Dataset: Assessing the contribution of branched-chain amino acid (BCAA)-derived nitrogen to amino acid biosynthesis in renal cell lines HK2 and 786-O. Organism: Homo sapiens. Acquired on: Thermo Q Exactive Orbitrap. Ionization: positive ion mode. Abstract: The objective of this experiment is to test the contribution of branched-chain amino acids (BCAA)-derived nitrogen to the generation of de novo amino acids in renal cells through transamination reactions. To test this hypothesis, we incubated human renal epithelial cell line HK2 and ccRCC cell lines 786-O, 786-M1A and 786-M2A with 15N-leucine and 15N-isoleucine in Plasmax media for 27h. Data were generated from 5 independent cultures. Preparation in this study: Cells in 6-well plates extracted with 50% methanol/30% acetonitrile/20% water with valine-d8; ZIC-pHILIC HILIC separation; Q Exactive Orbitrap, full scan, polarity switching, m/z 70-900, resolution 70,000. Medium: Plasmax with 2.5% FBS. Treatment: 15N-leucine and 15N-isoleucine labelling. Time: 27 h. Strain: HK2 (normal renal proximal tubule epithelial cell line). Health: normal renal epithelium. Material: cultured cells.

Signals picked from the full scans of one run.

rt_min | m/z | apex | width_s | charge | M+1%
12.79 | 478.833 | 1.3e5 | 44 | - | -
12.82 | 278.099 | 1.1e6 | 10 | 1 | 11
12.82 | 549.397 | 1.6e5 | 17 | - | -
12.84 | 707.649 | 4.5e5 | 32 | - | -
12.84 | 380.856 | 2.5e5 | 57 | - | -
12.84 | 158.044 | 1.2e5 | 10 | - | -
12.84 | 288.083 | 1.0e5 | 8 | - | -
12.84 | 484.275 | 9.0e4 | 9 | - | -
12.86 | 328.074 | 6.9e5 | 9 | - | -
12.86 | 149.057 | 6.2e5 | 13 | - | -
12.86 | 408.160 | 3.8e5 | 9 | - | -
12.86 | 232.190 | 3.8e5 | 112 | - | -
12.86 | 287.086 | 3.2e5 | 10 | - | -
12.86 | 619.569 | 2.1e5 | 20 | - | -
12.86 | 350.154 | 2.0e5 | 9 | - | -
12.86 | 102.055 | 1.5e5 | 30 | - | -
12.86 | 343.052 | 1.5e5 | 9 | - | -
12.86 | 336.139 | 1.3e5 | 8 | - | -
12.86 | 619.693 | 1.2e5 | 11 | - | -
12.86 | 500.815 | 1.2e5 | 40 | - | -
12.86 | 131.046 | 1.1e5 | 22 | - | -
12.86 | 613.316 | 1.1e5 | 18 | - | -
12.86 | 550.396 | 9.5e4 | 24 | - | -
12.86 | 269.076 | 9.2e4 | 8 | - | -
12.86 | 609.315 | 9.1e4 | 11 | - | -
12.86 | 613.066 | 9.0e4 | 15 | - | -
12.88 | 707.506 | 5.4e5 | 30 | - | -
12.88 | 263.086 | 3.8e5 | 11 | - | -
12.88 | 720.931 | 2.1e5 | 10 | - | -
12.88 | 538.162 | 1.7e5 | 30 | - | -
12.88 | 744.079 | 1.6e5 | 9 | - | -
12.88 | 721.216 | 1.0e5 | 23 | - | -
12.90 | 713.072 | 1.5e5 | 18 | - | -
12.92 | 711.861 | 1.8e5 | 30 | - | -
12.92 | 704.501 | 1.2e5 | 11 | - | -
12.94 | 616.816 | 1.1e5 | 11 | - | -
12.94 | 549.286 | 1.1e5 | 6 | - | -
12.96 | 206.151 | 3.1e5 | 14 | - | -
12.98 | 98.984 | 7.9e5 | 18 | - | -
12.98 | 173.091 | 9.6e4 | 105 | - | -
